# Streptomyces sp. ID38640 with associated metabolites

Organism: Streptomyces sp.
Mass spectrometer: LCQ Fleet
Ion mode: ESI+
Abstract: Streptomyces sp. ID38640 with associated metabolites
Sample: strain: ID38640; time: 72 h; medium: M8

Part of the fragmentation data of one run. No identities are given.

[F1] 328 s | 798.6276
[480.422, 62]; [509.129, 50]; [593.844, 65]; [630.812, 69]; [637.426, 100]; [638.184, 45]; [658.535, 74]; [659.307, 81]; [717.543, 56]; [732.806, 70]; [741.386, 54]; [751.275, 77]; [760.813, 59]; [765.160, 46]

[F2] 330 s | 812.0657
[296.112, 22]; [385.081, 8]; [595.152, 28]; [630.914, 12]; [631.521, 14]; [640.742, 10]; [649.034, 7]; [666.767, 26]; [730.132, 20]; [739.204, 20]; [775.387, 95]; [793.425, 100]; [794.517, 41]; [802.216, 32]

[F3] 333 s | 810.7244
[450.519, 6]; [451.455, 19]; [650.435, 12]; [668.390, 46]; [678.867, 32]; [714.995, 13]; [753.048, 22]; [756.171, 6]; [764.470, 7]; [792.315, 100]; [793.136, 15]; [793.773, 9]

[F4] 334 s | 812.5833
[631.572, 53]; [649.427, 50]; [668.195, 16]; [680.466, 19]; [703.763, 48]; [712.264, 55]; [721.660, 50]; [723.192, 19]; [729.953, 32]; [730.611, 100]; [738.046, 44]; [793.639, 95]; [794.588, 46]; [802.516, 52]

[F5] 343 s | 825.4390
[296.177, 13]; [380.296, 24]; [465.172, 9]; [647.176, 7]; [681.480, 6]; [692.729, 7]; [700.958, 22]; [735.559, 8]; [746.502, 10]; [770.420, 10]; [771.546, 12]; [789.489, 29]; [806.366, 48]; [807.543, 100]

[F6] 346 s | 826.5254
[296.299, 13]; [380.303, 13]; [646.605, 4]; [664.652, 7]; [671.731, 6]; [682.638, 6]; [683.607, 7]; [701.539, 6]; [753.174, 4]; [771.249, 4]; [789.389, 23]; [790.412, 12]; [807.512, 100]; [808.570, 34]

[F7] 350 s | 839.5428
[310.306, 16]; [394.305, 10]; [479.548, 5]; [678.739, 6]; [696.412, 6]; [713.807, 2]; [714.590, 3]; [749.573, 4]; [759.521, 3]; [803.547, 25]; [820.512, 17]; [821.567, 100]

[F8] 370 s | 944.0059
[423.252, 5]; [551.475, 4]; [599.078, 24]; [604.926, 25]; [616.638, 50]; [617.485, 3]; [778.252, 3]; [780.890, 22]; [797.017, 100]; [902.371, 4]; [925.126, 5]

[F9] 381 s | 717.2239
[608.364, 9]; [621.221, 4]; [626.168, 9]; [627.059, 3]; [635.352, 9]; [639.337, 33]; [644.219, 69]; [645.189, 5]; [657.354, 49]; [658.401, 12]; [659.397, 7]; [681.167, 100]; [682.100, 3]; [699.107, 14]

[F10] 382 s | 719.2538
[609.434, 12]; [610.463, 18]; [640.305, 23]; [641.283, 56]; [645.277, 56]; [646.251, 91]; [658.377, 23]; [659.249, 85]; [660.275, 35]; [661.425, 29]; [682.320, 31]; [683.305, 100]; [700.593, 11]; [701.333, 13]

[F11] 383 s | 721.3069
[595.301, 3]; [607.361, 6]; [612.274, 19]; [613.250, 6]; [643.343, 57]; [644.318, 5]; [648.280, 100]; [649.223, 4]; [661.390, 32]; [662.372, 9]; [684.481, 16]; [685.247, 38]; [686.269, 4]; [703.117, 19]

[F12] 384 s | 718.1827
[608.145, 18]; [626.345, 18]; [627.271, 9]; [639.369, 49]; [640.359, 21]; [644.239, 67]; [645.265, 26]; [657.300, 54]; [658.265, 16]; [659.341, 15]; [681.158, 100]; [682.260, 56]; [683.322, 5]; [699.149, 15]

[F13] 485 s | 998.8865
[339.244, 5]; [354.977, 12]; [428.899, 45]; [444.299, 4]; [459.720, 4]; [502.768, 14]; [724.183, 24]; [740.130, 4]; [740.798, 6]; [884.059, 3]; [961.950, 7]; [962.552, 100]

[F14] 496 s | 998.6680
[354.939, 14]; [372.797, 10]; [429.026, 37]; [502.509, 29]; [503.125, 8]; [666.803, 4]; [919.248, 11]; [937.641, 8]; [960.888, 10]; [962.333, 100]; [963.003, 26]; [979.418, 10]

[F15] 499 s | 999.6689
[281.120, 5]; [340.873, 3]; [354.926, 7]; [355.886, 5]; [428.898, 14]; [444.730, 4]; [503.807, 15]; [518.451, 4]; [554.242, 22]; [963.530, 100]

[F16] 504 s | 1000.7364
[311.337, 5]; [313.763, 4]; [325.191, 4]; [356.142, 9]; [401.099, 6]; [428.967, 8]; [430.953, 8]; [444.684, 8]; [502.990, 4]; [503.912, 16]; [518.695, 8]; [864.081, 11]; [964.391, 100]; [992.104, 4]

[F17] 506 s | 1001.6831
[297.194, 6]; [342.167, 12]; [357.066, 4]; [430.212, 3]; [503.836, 6]; [505.321, 2]; [940.561, 27]; [949.874, 9]; [965.565, 100]

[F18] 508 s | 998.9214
[297.189, 3]; [429.003, 13]; [502.261, 6]; [502.947, 14]; [576.713, 8]; [650.212, 3]; [723.632, 7]; [791.815, 2]; [859.839, 3]; [962.409, 100]

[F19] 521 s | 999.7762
[354.736, 2]; [356.070, 12]; [371.121, 6]; [372.081, 15]; [428.946, 11]; [430.053, 10]; [502.741, 13]; [503.580, 30]; [519.454, 5]; [724.322, 4]; [810.170, 5]; [962.858, 30]; [963.492, 100]; [975.940, 10]

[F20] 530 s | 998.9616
[296.990, 6]; [354.976, 20]; [358.350, 6]; [370.769, 10]; [381.256, 12]; [428.894, 42]; [502.946, 26]; [518.695, 9]; [609.156, 5]; [732.533, 5]; [862.307, 6]; [962.054, 60]; [962.678, 100]; [984.384, 4]

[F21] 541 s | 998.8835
[325.677, 9]; [341.290, 5]; [354.895, 12]; [370.860, 36]; [429.186, 17]; [444.868, 12]; [502.751, 53]; [576.285, 9]; [592.944, 32]; [609.022, 13]; [740.372, 6]; [946.227, 8]; [962.167, 100]; [962.800, 61]

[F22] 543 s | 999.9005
[325.900, 4]; [428.895, 10]; [429.987, 4]; [501.060, 3]; [502.780, 16]; [503.917, 13]; [594.223, 3]; [714.407, 3]; [726.766, 5]; [740.291, 5]; [741.163, 8]; [947.227, 6]; [962.821, 22]; [963.455, 100]

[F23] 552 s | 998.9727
[355.009, 12]; [428.922, 31]; [445.011, 31]; [446.769, 4]; [502.353, 18]; [502.996, 12]; [548.609, 5]; [593.106, 13]; [609.056, 12]; [724.520, 8]; [740.829, 3]; [862.456, 6]; [962.166, 100]; [962.799, 58]

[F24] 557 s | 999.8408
[325.146, 4]; [371.751, 11]; [429.201, 4]; [445.359, 7]; [502.541, 15]; [536.217, 5]; [592.417, 8]; [594.325, 8]; [610.383, 5]; [741.399, 6]; [962.919, 67]; [963.587, 100]; [971.473, 4]

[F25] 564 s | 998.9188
[355.248, 12]; [356.830, 5]; [368.935, 5]; [370.776, 43]; [428.844, 18]; [444.808, 19]; [541.242, 11]; [579.333, 4]; [587.047, 5]; [599.443, 9]; [608.942, 4]; [761.246, 9]; [946.255, 3]; [962.253, 100]

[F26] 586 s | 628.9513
[206.878, 2]; [208.836, 5]; [222.874, 18]; [354.725, 18]; [370.722, 48]; [388.711, 3]; [592.442, 100]; [593.201, 9]; [606.503, 4]; [608.090, 13]; [609.447, 39]; [610.347, 60]

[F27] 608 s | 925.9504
[282.270, 3]; [326.847, 3]; [342.229, 4]; [354.957, 18]; [355.956, 9]; [370.816, 17]; [371.786, 18]; [428.786, 37]; [429.960, 5]; [446.048, 2]; [872.748, 6]; [889.428, 100]

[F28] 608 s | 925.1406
[324.798, 7]; [355.080, 26]; [388.186, 6]; [429.095, 25]; [502.423, 5]; [518.627, 10]; [576.623, 12]; [593.366, 7]; [668.790, 6]; [816.246, 6]; [888.291, 100]; [889.014, 17]

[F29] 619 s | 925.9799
[267.152, 3]; [354.822, 4]; [355.963, 10]; [370.949, 14]; [428.937, 22]; [429.841, 18]; [444.993, 3]; [502.885, 3]; [888.771, 15]; [889.489, 100]

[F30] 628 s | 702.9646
[223.142, 9]; [281.203, 4]; [296.915, 12]; [313.757, 9]; [354.788, 12]; [428.755, 28]; [431.017, 4]; [444.866, 55]; [462.497, 3]; [518.408, 4]; [665.992, 17]; [666.629, 100]; [683.047, 6]; [683.828, 15]

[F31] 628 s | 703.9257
[281.131, 13]; [296.959, 14]; [298.001, 12]; [356.130, 13]; [370.869, 16]; [371.963, 13]; [429.994, 12]; [444.999, 21]; [445.924, 33]; [651.115, 9]; [667.297, 100]; [667.928, 30]; [684.956, 25]; [685.804, 9]

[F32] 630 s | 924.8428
[267.307, 5]; [341.202, 3]; [355.073, 11]; [428.872, 15]; [502.693, 4]; [518.671, 8]; [576.729, 7]; [608.545, 2]; [650.418, 5]; [888.426, 100]

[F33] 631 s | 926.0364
[325.264, 3]; [354.968, 17]; [428.390, 2]; [429.121, 7]; [430.120, 8]; [518.779, 3]; [577.024, 8]; [577.744, 2]; [650.849, 7]; [888.752, 61]; [889.565, 100]; [890.246, 12]

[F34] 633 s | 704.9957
[280.814, 4]; [296.934, 7]; [314.368, 4]; [371.140, 10]; [372.420, 7]; [429.875, 4]; [430.916, 16]; [444.979, 7]; [445.971, 11]; [446.954, 11]; [464.471, 5]; [667.934, 20]; [668.597, 100]; [686.345, 21]

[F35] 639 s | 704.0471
[207.225, 9]; [223.254, 5]; [249.194, 11]; [280.902, 7]; [314.944, 5]; [431.529, 6]; [445.971, 59]; [519.545, 8]; [651.367, 34]; [667.517, 100]; [685.402, 11]

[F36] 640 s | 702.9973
[222.809, 7]; [267.158, 7]; [296.742, 7]; [314.370, 14]; [370.863, 13]; [428.974, 33]; [430.712, 36]; [444.838, 61]; [461.743, 5]; [666.417, 100]; [667.061, 15]; [682.909, 7]; [684.037, 11]; [684.720, 12]

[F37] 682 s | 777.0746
[248.944, 3]; [267.204, 15]; [280.938, 21]; [296.985, 3]; [355.117, 5]; [370.836, 24]; [388.805, 7]; [428.972, 22]; [445.001, 7]; [502.755, 60]; [518.702, 15]; [724.290, 6]; [739.901, 21]; [740.524, 100]

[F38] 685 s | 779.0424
[281.235, 12]; [283.340, 7]; [370.663, 13]; [373.042, 9]; [428.936, 7]; [430.099, 5]; [431.237, 6]; [446.874, 6]; [503.320, 8]; [504.088, 13]; [504.978, 16]; [520.767, 9]; [741.897, 40]; [742.668, 100]

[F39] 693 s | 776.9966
[264.942, 3]; [281.205, 7]; [296.975, 5]; [314.326, 3]; [340.955, 7]; [355.023, 4]; [370.990, 18]; [428.877, 11]; [444.757, 12]; [502.802, 26]; [518.396, 5]; [739.847, 14]; [740.559, 100]

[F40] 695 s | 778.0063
[281.275, 3]; [282.325, 3]; [315.797, 3]; [354.839, 4]; [372.265, 2]; [429.386, 3]; [430.063, 7]; [444.668, 4]; [502.739, 12]; [503.720, 25]; [519.845, 7]; [738.973, 3]; [740.827, 21]; [741.613, 100]

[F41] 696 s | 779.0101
[267.232, 5]; [281.232, 10]; [283.231, 5]; [356.860, 7]; [387.428, 5]; [430.777, 6]; [444.743, 7]; [502.723, 10]; [503.797, 14]; [504.791, 28]; [520.849, 4]; [742.021, 53]; [742.640, 100]; [763.475, 5]

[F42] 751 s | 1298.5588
[801.992, 5]; [1022.167, 26]; [1245.180, 8]; [1261.389, 100]

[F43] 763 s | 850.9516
[354.961, 30]; [370.937, 9]; [428.940, 11]; [444.918, 6]; [502.796, 3]; [518.866, 12]; [576.545, 2]; [592.866, 3]; [814.427, 100]

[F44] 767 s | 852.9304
[282.064, 3]; [298.836, 3]; [355.118, 9]; [357.118, 4]; [444.983, 15]; [445.865, 2]; [446.839, 5]; [502.731, 3]; [504.872, 13]; [520.733, 5]; [577.977, 5]; [578.959, 3]; [815.916, 22]; [816.575, 100]

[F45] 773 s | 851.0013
[281.140, 5]; [296.803, 2]; [340.980, 2]; [354.885, 19]; [371.068, 9]; [388.469, 4]; [429.005, 6]; [444.933, 37]; [502.833, 7]; [518.627, 7]; [739.875, 2]; [798.283, 5]; [813.929, 37]; [814.664, 100]

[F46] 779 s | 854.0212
[354.933, 11]; [357.206, 3]; [358.177, 8]; [370.883, 14]; [445.853, 6]; [448.184, 8]; [462.923, 6]; [504.116, 12]; [505.996, 10]; [521.979, 4]; [632.865, 3]; [815.221, 5]; [817.119, 94]; [817.752, 100]
